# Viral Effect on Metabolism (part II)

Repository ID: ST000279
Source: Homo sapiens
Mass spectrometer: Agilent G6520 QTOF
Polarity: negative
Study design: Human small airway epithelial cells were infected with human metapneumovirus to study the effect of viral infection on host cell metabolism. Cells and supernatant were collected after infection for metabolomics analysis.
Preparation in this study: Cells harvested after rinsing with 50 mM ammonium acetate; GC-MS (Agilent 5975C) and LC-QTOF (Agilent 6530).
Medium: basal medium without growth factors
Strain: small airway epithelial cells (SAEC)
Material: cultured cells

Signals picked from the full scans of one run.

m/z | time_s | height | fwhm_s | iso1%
732.481 | 340 | 1.2e4 | 20 | 46
61.989 | 340 | 4.2e3 | 43 | -
135.031 | 354 | 5.1e3 | 31 | -
249.028 | 375 | 6.1e3 | 77 | -
248.972 | 387 | 1.5e4 | 313 | -
267.074 | 396 | 5.8e3 | 46 | -
503.161 | 402 | 5.1e3 | 53 | -
249.031 | 421 | 6.4e3 | 45 | -
180.066 | 427 | 1.3e4 | 51 | -
233.045 | 431 | 7.3e3 | 148 | -
202.051 | 431 | 3.3e3 | 55 | -
247.047 | 435 | 1.2e4 | 101 | -
118.051 | 444 | 1.1e4 | 55 | -
286.101 | 447 | 3.7e3 | 65 | -
167.043 | 455 | 3.1e4 | 41 | 7
343.094 | 457 | 4.9e3 | 40 | -
183.017 | 460 | 8.6e3 | 42 | -
357.132 | 463 | 1.3e4 | 33 | 21
121.029 | 463 | 4.7e3 | 68 | -
665.186 | 464 | 3.4e3 | 22 | -
335.094 | 466 | 6.2e3 | 36 | -
497.136 | 467 | 8.0e3 | 26 | -
127.051 | 468 | 7.0e4 | 74 | -
329.086 | 468 | 2.7e4 | 29 | -
313.112 | 469 | 9.7e4 | 29 | 13
351.070 | 469 | 4.1e3 | 35 | -
649.214 | 469 | 3.6e3 | 24 | -
481.162 | 470 | 1.4e4 | 25 | -
109.041 | 472 | 6.6e3 | 77 | -
227.065 | 472 | 4.3e3 | 76 | -
330.092 | 472 | 4.1e3 | 29 | -
128.037 | 477 | 2.5e4 | 75 | -
256.236 | 479 | 4.6e3 | 207 | -
371.071 | 481 | 5.6e3 | 54 | 21
387.045 | 481 | 3.8e3 | 23 | -
218.994 | 493 | 5.0e3 | 50 | -
216.068 | 502 | 3.8e3 | 24 | -
145.062 | 514 | 7.9e5 | 76 | 6
309.081 | 514 | 5.8e3 | 70 | -
203.020 | 518 | 3.9e4 | 53 | 8
429.028 | 522 | 3.3e3 | 25 | 16
260.978 | 525 | 5.7e3 | 31 | -
262.976 | 526 | 4.3e3 | 36 | -
270.975 | 527 | 3.5e3 | 55 | -
221.010 | 529 | 5.2e3 | 33 | -
154.062 | 531 | 9.9e4 | 62 | -
249.036 | 532 | 1.2e4 | 82 | -
115.021 | 532 | 6.1e3 | 84 | -
263.053 | 532 | 3.8e3 | 44 | -
212.021 | 533 | 8.3e3 | 25 | -
405.069 | 533 | 3.6e3 | 65 | -
155.064 | 534 | 8.9e3 | 60 | -
274.052 | 534 | 4.5e3 | 41 | -
214.039 | 535 | 4.1e3 | 10 | -
261.057 | 536 | 8.4e3 | 69 | -
188.045 | 536 | 8.1e3 | 40 | -
247.040 | 537 | 2.6e4 | 87 | 14
463.100 | 537 | 4.2e3 | 15 | 21
419.084 | 541 | 4.5e3 | 69 | -
311.024 | 544 | 5.7e3 | 53 | 12
773.225 | 551 | 5.0e3 | 30 | 35
475.189 | 554 | 1.8e5 | 83 | 21
1033.307 | 554 | 3.5e3 | 28 | 46
513.144 | 555 | 1.1e4 | 30 | -
571.103 | 555 | 3.7e3 | 53 | -
202.052 | 556 | 5.0e3 | 28 | -
237.230 | 557 | 9.8e4 | 7 | -
392.159 | 557 | 2.1e4 | 31 | -
498.173 | 559 | 9.1e4 | 83 | -
674.221 | 559 | 3.5e3 | 35 | 39
393.162 | 561 | 4.1e3 | 31 | -
414.141 | 564 | 7.4e3 | 42 | -
472.100 | 564 | 3.2e3 | 50 | 24
218.103 | 567 | 3.9e3 | 39 | -
131.046 | 570 | 7.6e3 | 59 | -
558.129 | 572 | 5.2e3 | 49 | -
94.925 | 573 | 3.6e3 | 33 | -
299.047 | 575 | 5.3e3 | 47 | -
354.010 | 576 | 4.2e3 | 49 | -
555.129 | 577 | 5.3e4 | 50 | -
468.925 | 578 | 8.0e3 | 27 | 14
355.005 | 579 | 2.6e4 | 50 | 13
414.961 | 579 | 6.5e3 | 34 | 11
614.090 | 579 | 6.0e3 | 43 | -
617.082 | 579 | 6.0e3 | 45 | -
92.928 | 579 | 5.1e3 | 33 | -
528.880 | 579 | 4.0e3 | 25 | -
957.969 | 579 | 3.9e3 | 85 | -
353.008 | 580 | 3.7e4 | 48 | -
557.126 | 580 | 2.4e4 | 50 | -
410.966 | 580 | 1.7e4 | 33 | 11
556.132 | 580 | 1.2e4 | 51 | -
470.921 | 580 | 1.1e4 | 28 | -
955.971 | 580 | 1.0e4 | 87 | -
729.005 | 580 | 5.9e3 | 27 | -
295.050 | 581 | 2.7e5 | 48 | 10
615.085 | 581 | 2.2e4 | 43 | -
731.002 | 581 | 7.5e3 | 28 | 28
472.919 | 581 | 6.0e3 | 26 | 16
818.210 | 581 | 4.7e3 | 49 | -
933.125 | 582 | 7.1e3 | 35 | 34
790.959 | 582 | 3.3e3 | 26 | -
673.044 | 583 | 1.4e4 | 33 | 23
357.004 | 583 | 6.0e3 | 45 | 12
788.961 | 583 | 4.5e3 | 27 | -
876.169 | 583 | 3.3e3 | 40 | -
613.088 | 584 | 3.0e4 | 42 | -
931.127 | 584 | 5.9e3 | 36 | 37
989.087 | 584 | 3.1e3 | 30 | 36
671.046 | 585 | 1.2e4 | 34 | -
616.088 | 585 | 5.2e3 | 44 | -
991.085 | 585 | 4.7e3 | 32 | 33
935.123 | 585 | 3.4e3 | 31 | 31
815.210 | 586 | 2.9e4 | 48 | 31
186.045 | 586 | 2.3e4 | 27 | -
116.972 | 586 | 4.1e3 | 45 | -
221.012 | 586 | 3.3e3 | 15 | -
187.042 | 587 | 1.0e5 | 26 | -
873.169 | 587 | 1.2e4 | 41 | 34
877.165 | 587 | 3.7e3 | 41 | 32
146.982 | 588 | 7.9e3 | 17 | -
374.989 | 588 | 6.2e3 | 22 | 12
1133.251 | 588 | 5.4e3 | 40 | 39
1193.207 | 588 | 3.4e3 | 33 | 47
317.031 | 590 | 1.7e4 | 40 | 13
1075.292 | 590 | 8.1e3 | 46 | 48
377.049 | 590 | 4.8e3 | 32 | 18
1010.027 | 590 | 4.8e3 | 45 | 33
201.037 | 591 | 7.3e3 | 12 | -
89.024 | 591 | 6.4e3 | 18 | -
407.062 | 591 | 5.2e3 | 12 | 20
357.024 | 591 | 4.5e3 | 12 | -
635.068 | 591 | 3.8e3 | 9 | 20
171.027 | 592 | 1.5e4 | 15 | -
193.008 | 592 | 4.4e3 | 14 | -
349.104 | 593 | 3.5e4 | 14 | 15
577.111 | 593 | 9.5e3 | 16 | 21
371.086 | 594 | 1.3e4 | 11 | 14
837.191 | 595 | 5.1e3 | 16 | 32
431.106 | 595 | 4.8e3 | 13 | -
661.095 | 595 | 4.3e3 | 17 | 27
393.067 | 595 | 3.8e3 | 11 | -
609.184 | 596 | 5.7e3 | 12 | -
631.165 | 596 | 4.2e3 | 11 | 22
173.104 | 600 | 1.5e4 | 74 | 10
683.148 | 602 | 3.8e3 | 10 | -
693.265 | 602 | 3.2e3 | 37 | 30
433.183 | 604 | 7.6e3 | 38 | -
649.300 | 604 | 6.0e3 | 42 | -
131.082 | 604 | 4.8e3 | 60 | -
255.107 | 604 | 3.8e3 | 55 | -
865.214 | 605 | 3.1e3 | 37 | -
411.201 | 606 | 4.0e3 | 53 | -
839.242 | 608 | 3.7e3 | 11 | -
337.053 | 610 | 3.4e3 | 33 | -
864.219 | 611 | 4.4e3 | 36 | -
580.175 | 613 | 4.9e3 | 34 | -
602.157 | 615 | 3.4e3 | 34 | -
319.094 | 616 | 1.5e5 | 40 | 13
757.252 | 616 | 7.5e4 | 82 | 31
499.169 | 616 | 5.4e4 | 85 | 19
483.099 | 617 | 9.1e3 | 42 | 23
780.236 | 617 | 7.9e3 | 35 | 69
1123.297 | 617 | 6.5e3 | 33 | -
683.156 | 617 | 4.8e3 | 36 | 34
839.251 | 617 | 3.7e3 | 18 | 41
861.235 | 617 | 3.5e3 | 31 | 42
497.171 | 618 | 4.6e5 | 83 | -
519.153 | 618 | 5.7e4 | 39 | -
1017.333 | 618 | 4.0e4 | 41 | 41
579.173 | 618 | 1.9e4 | 33 | -
648.193 | 618 | 5.2e3 | 41 | 35
1040.316 | 618 | 4.9e3 | 32 | 69
237.091 | 619 | 3.0e6 | 83 | 10
341.076 | 619 | 4.0e4 | 42 | -
401.096 | 619 | 3.3e4 | 40 | -
321.092 | 619 | 9.1e3 | 40 | -
661.173 | 619 | 7.0e3 | 34 | -
995.351 | 619 | 6.2e3 | 41 | 47
779.233 | 620 | 2.4e4 | 35 | -
601.155 | 620 | 1.2e4 | 33 | -
685.139 | 620 | 6.4e3 | 36 | -
759.250 | 621 | 1.6e4 | 82 | 28
1039.314 | 621 | 1.1e4 | 33 | -
423.078 | 622 | 1.3e4 | 42 | -
136.007 | 622 | 6.1e3 | 42 | -
402.098 | 622 | 5.7e3 | 41 | -
1145.278 | 622 | 4.7e3 | 32 | -
260.076 | 623 | 1.7e4 | 44 | -
863.216 | 623 | 1.3e4 | 35 | -
521.151 | 623 | 7.4e3 | 38 | 24
505.080 | 623 | 5.0e3 | 40 | 28
275.047 | 623 | 3.2e3 | 34 | -
520.156 | 624 | 1.2e4 | 39 | -
388.115 | 625 | 2.1e4 | 45 | -
603.137 | 625 | 1.2e4 | 36 | 24
235.076 | 625 | 8.6e3 | 45 | -
670.177 | 625 | 3.1e3 | 40 | 35
259.073 | 626 | 1.6e5 | 44 | -
342.078 | 626 | 5.8e3 | 42 | -
707.117 | 626 | 3.7e3 | 36 | 38
541.135 | 627 | 1.7e4 | 39 | 25
257.055 | 627 | 1.2e4 | 50 | -
885.198 | 627 | 7.9e3 | 36 | 36
381.067 | 628 | 9.6e3 | 41 | -
261.070 | 628 | 9.2e3 | 45 | 15
507.061 | 628 | 6.9e3 | 41 | 24
907.179 | 628 | 5.4e3 | 34 | -
425.061 | 628 | 5.2e3 | 41 | 22
343.073 | 628 | 3.2e3 | 43 | -
449.161 | 629 | 1.9e4 | 45 | -
625.117 | 629 | 1.5e4 | 37 | 25
647.099 | 629 | 1.0e4 | 27 | 25
389.117 | 629 | 4.0e3 | 45 | -
411.058 | 629 | 3.2e3 | 42 | -
299.065 | 630 | 2.1e4 | 46 | 13
410.096 | 630 | 5.2e3 | 46 | -
863.491 | 630 | 3.3e3 | 33 | 48
753.063 | 631 | 4.7e3 | 16 | -
731.082 | 631 | 4.4e3 | 15 | 27
529.041 | 631 | 4.4e3 | 20 | 20
589.063 | 631 | 3.7e3 | 37 | 25
689.398 | 631 | 3.3e3 | 41 | -
365.036 | 632 | 2.5e4 | 27 | 13
447.039 | 632 | 9.0e3 | 21 | -
432.079 | 632 | 4.9e3 | 18 | -
129.039 | 633 | 1.0e4 | 49 | -
450.164 | 633 | 4.7e3 | 45 | -
405.029 | 634 | 1.3e4 | 18 | 13
487.029 | 634 | 3.9e3 | 18 | 23
128.035 | 636 | 1.5e5 | 49 | -
471.000 | 636 | 1.0e4 | 19 | 18
510.992 | 636 | 5.9e3 | 22 | -
576.965 | 636 | 5.2e3 | 21 | -
210.038 | 637 | 6.1e3 | 46 | -
232.020 | 638 | 4.4e3 | 21 | -
150.017 | 640 | 1.4e4 | 21 | -
286.973 | 641 | 9.5e3 | 46 | -
223.020 | 641 | 5.7e3 | 96 | -
141.017 | 642 | 1.3e5 | 121 | 6
340.106 | 642 | 6.7e3 | 19 | -
59.014 | 643 | 3.1e4 | 142 | 4
345.013 | 643 | 6.3e3 | 40 | -
368.975 | 643 | 6.0e3 | 40 | -
195.085 | 643 | 3.4e3 | 46 | -
181.008 | 644 | 9.5e3 | 75 | -
305.023 | 644 | 7.1e3 | 53 | -
255.981 | 644 | 4.8e3 | 20 | -
280.977 | 645 | 3.2e3 | 103 | -
410.986 | 646 | 5.9e3 | 39 | -
434.946 | 647 | 4.7e3 | 34 | -
246.981 | 648 | 2.1e4 | 55 | -
328.984 | 648 | 1.2e4 | 50 | 13
270.942 | 648 | 1.0e4 | 51 | -
263.011 | 648 | 3.9e3 | 62 | -
392.935 | 648 | 3.7e3 | 39 | -
352.944 | 649 | 7.5e3 | 39 | -
612.795 | 649 | 4.7e3 | 33 | -
376.906 | 649 | 4.4e3 | 37 | -
176.983 | 650 | 1.4e4 | 117 | -
204.970 | 650 | 1.1e4 | 60 | -
506.831 | 651 | 5.1e3 | 34 | -
198.965 | 652 | 5.6e3 | 80 | -
164.978 | 653 | 4.3e3 | 63 | -
824.724 | 653 | 3.8e3 | 32 | -
310.933 | 655 | 5.8e3 | 50 | -
334.895 | 656 | 1.1e4 | 45 | -
440.860 | 656 | 5.0e3 | 38 | -
400.866 | 657 | 1.4e4 | 39 | -
122.967 | 659 | 9.4e3 | 63 | -
188.939 | 660 | 3.8e4 | 57 | -
228.931 | 661 | 1.2e4 | 56 | 3
294.903 | 662 | 2.0e4 | 50 | -
156.955 | 662 | 3.3e3 | 97 | -
116.964 | 664 | 5.5e3 | 142 | -
333.065 | 671 | 3.8e3 | 19 | -
291.056 | 672 | 6.3e3 | 22 | 15
397.018 | 672 | 5.1e3 | 18 | -
462.989 | 672 | 5.0e3 | 21 | 14
502.983 | 672 | 3.7e3 | 18 | -
145.098 | 673 | 8.9e4 | 57 | 8
227.101 | 673 | 1.6e4 | 52 | -
167.080 | 673 | 9.1e3 | 49 | 10
185.091 | 673 | 8.9e3 | 21 | 8
251.062 | 673 | 5.2e3 | 46 | -
357.026 | 674 | 7.4e3 | 22 | 13
267.093 | 674 | 5.5e3 | 47 | -
313.185 | 674 | 5.2e3 | 13 | -
285.046 | 693 | 3.1e3 | 117 | -
357.170 | 700 | 5.5e3 | 39 | -
263.068 | 700 | 4.1e3 | 45 | -
177.039 | 703 | 4.2e3 | 120 | -
249.034 | 705 | 3.3e3 | 57 | -
135.030 | 708 | 4.9e3 | 15 | -
193.054 | 729 | 3.9e3 | 108 | -
154.946 | 730 | 5.7e3 | 135 | -
156.990 | 730 | 4.5e3 | 41 | -
195.051 | 736 | 4.4e3 | 17 | -
172.957 | 740 | 1.0e4 | 116 | -
249.032 | 741 | 3.9e3 | 35 | 15
247.043 | 742 | 8.0e3 | 98 | -
487.282 | 743 | 3.5e3 | 88 | -
151.026 | 746 | 4.5e3 | 21 | -
310.877 | 747 | 4.5e3 | 138 | -
244.905 | 749 | 4.1e3 | 39 | -
204.913 | 755 | 1.5e4 | 40 | -
247.047 | 757 | 5.9e3 | 38 | -
122.967 | 758 | 9.7e3 | 40 | -
326.851 | 758 | 3.5e3 | 34 | -
220.887 | 759 | 8.0e3 | 39 | -
138.941 | 767 | 1.0e4 | 40 | -
416.268 | 776 | 4.0e3 | 120 | -
154.012 | 780 | 6.7e3 | 9 | -
249.025 | 780 | 3.6e3 | 8 | -
132.030 | 782 | 1.7e4 | 11 | 8
289.965 | 785 | 4.4e3 | 18 | -
301.065 | 785 | 4.1e3 | 8 | -
273.992 | 785 | 3.7e3 | 18 | 11
168.028 | 787 | 6.5e4 | 14 | 7
184.002 | 787 | 2.5e4 | 14 | 7
359.044 | 787 | 9.7e3 | 11 | 14
146.046 | 788 | 4.8e5 | 11 | 6
128.035 | 788 | 5.6e4 | 11 | 8
331.054 | 788 | 2.4e4 | 9 | 13
353.035 | 788 | 1.8e4 | 10 | 13
375.017 | 788 | 1.2e4 | 11 | 17
208.020 | 788 | 8.1e3 | 15 | -
390.991 | 788 | 5.9e3 | 10 | -
544.052 | 788 | 5.0e3 | 9 | 20
369.010 | 788 | 3.8e3 | 11 | 17
315.080 | 789 | 6.5e4 | 9 | 12
337.062 | 789 | 2.1e4 | 11 | 13
102.056 | 789 | 5.5e3 | 11 | -
223.994 | 791 | 6.9e3 | 16 | -
831.136 | 791 | 6.8e3 | 9 | 35
540.052 | 793 | 3.3e4 | 13 | 22
662.101 | 793 | 2.5e4 | 13 | 28
578.008 | 794 | 4.2e3 | 13 | 24
562.034 | 796 | 7.9e3 | 13 | 25
160.061 | 800 | 3.6e3 | 11 | -
247.048 | 806 | 5.0e3 | 139 | -
249.027 | 807 | 3.7e3 | 7 | -
188.939 | 812 | 6.6e3 | 72 | -
982.994 | 813 | 2.1e4 | 5 | 20
982.016 | 813 | 1.9e4 | 159 | -
1033.988 | 813 | 1.8e4 | 4 | 23
1040.038 | 813 | 6.6e3 | 5 | 31
1176.234 | 813 | 5.6e3 | 4 | 41
955.971 | 813 | 4.7e3 | 5 | -
982.994 | 827 | 4.2e4 | 4 | 21
966.996 | 827 | 2.2e4 | 4 | 19
1033.988 | 827 | 1.7e4 | 4 | 22
955.970 | 827 | 1.0e4 | 4 | 20
1040.037 | 827 | 7.8e3 | 4 | 31
1176.235 | 827 | 7.7e3 | 4 | 43
996.011 | 827 | 7.3e3 | 4 | -
204.913 | 829 | 9.4e3 | 82 | -
138.941 | 831 | 9.6e3 | 88 | -
1033.987 | 838 | 1.1e4 | 4 | 24
275.121 | 838 | 6.0e3 | 12 | 15
220.887 | 840 | 5.9e3 | 82 | -
249.024 | 840 | 3.4e3 | 50 | -
274.104 | 841 | 7.5e3 | 12 | -
459.310 | 848 | 3.3e3 | 154 | -
176.045 | 849 | 9.4e3 | 160 | -
416.269 | 849 | 4.6e3 | 141 | -
249.026 | 849 | 3.6e3 | 55 | -
285.045 | 850 | 3.5e3 | 138 | -
175.043 | 858 | 7.2e4 | 176 | -
208.071 | 869 | 4.2e3 | 188 | -
253.021 | 872 | 4.3e3 | 88 | -
387.996 | 880 | 4.1e3 | 18 | -
344.031 | 883 | 3.6e4 | 15 | 16
673.097 | 883 | 5.5e3 | 12 | 33
288.066 | 883 | 4.0e3 | 14 | -
306.076 | 884 | 6.8e5 | 13 | 12
328.058 | 884 | 6.4e4 | 15 | 14
272.088 | 884 | 2.7e4 | 13 | 14
635.140 | 884 | 1.6e4 | 11 | 28
366.013 | 884 | 1.2e4 | 17 | 16
651.115 | 884 | 9.4e3 | 11 | 27
143.046 | 884 | 7.1e3 | 13 | 10
657.122 | 884 | 5.9e3 | 11 | 31
128.035 | 884 | 5.4e3 | 13 | -
228.098 | 885 | 4.8e3 | 16 | -
350.039 | 886 | 9.7e3 | 18 | -
381.987 | 886 | 4.0e3 | 17 | 17
254.076 | 887 | 3.7e3 | 17 | -
177.042 | 888 | 4.6e3 | 141 | -
345.079 | 899 | 2.3e4 | 10 | 16
367.061 | 899 | 7.5e3 | 10 | 16
383.035 | 899 | 3.5e3 | 10 | 17
172.036 | 900 | 2.2e4 | 10 | 13
173.033 | 900 | 3.7e3 | 10 | -
249.023 | 907 | 3.6e3 | 34 | -
338.085 | 909 | 6.6e3 | 10 | -
329.030 | 919 | 1.3e4 | 11 | 13
447.273 | 919 | 3.3e3 | 298 | -
351.012 | 919 | 3.3e3 | 11 | -
188.057 | 924 | 7.4e3 | 10 | 22
